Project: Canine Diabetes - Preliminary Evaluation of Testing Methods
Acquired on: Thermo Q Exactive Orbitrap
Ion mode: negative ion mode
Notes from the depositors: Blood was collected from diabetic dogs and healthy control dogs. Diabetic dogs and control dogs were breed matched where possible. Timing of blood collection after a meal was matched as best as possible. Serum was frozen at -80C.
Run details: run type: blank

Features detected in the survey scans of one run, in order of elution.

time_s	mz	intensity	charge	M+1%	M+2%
296	256.9551	6.1e4	-	-	-
296	114.9843	2.5e4	-	-	-
297	242.9063	2.6e4	-	-	-
297	316.9476	2.4e4	-	-	-
298	91.0260	3.2e4	-	-	-
298	94.9945	2.5e4	-	-	-
299	270.9944	2.7e4	-	-	-
299	93.0076	9.2e4	-	-	-
299	162.9884	4.7e4	-	-	-
299	204.9569	2.6e4	-	-	-
300	100.9879	1.6e5	-	-	-
300	114.9896	3.1e4	-	-	-
301	450.8409	2.4e4	-	-	-
301	88.8992	9.7e4	-	-	-
301	118.9922	3.3e4	-	-	-
301	92.0251	2.4e4	-	-	-
302	89.0749	1.3e5	-	-	-
302	88.9014	5.7e4	-	-	-
302	144.9916	2.6e4	-	-	-
302	266.9447	2.6e4	-	-	-
303	330.9232	5.0e4	-	-	-
303	89.0772	4.0e4	-	-	-
304	114.9896	3.3e4	-	-	-
305	230.9556	2.8e4	-	-	-
306	141.0305	2.5e4	-	-	-
306	203.9831	4.3e4	-	-	-
306	92.9277	3.6e4	-	-	-
306	346.8875	2.8e4	-	-	-
306	78.9585	2.8e4	-	-	-
306	320.8861	2.7e4	-	-	-
307	170.9215	2.5e4	-	-	-
308	202.9693	6.6e4	-	-	-
308	88.8989	1.0e5	-	-	-
308	89.0751	1.1e5	-	-	-
309	88.9011	9.7e4	-	-	-
309	180.9989	4.5e4	-	-	-
309	352.9308	5.1e4	-	-	-
309	252.9837	2.8e4	-	-	-
310	128.0353	2.7e4	-	-	-
310	446.8990	2.9e4	-	-	-
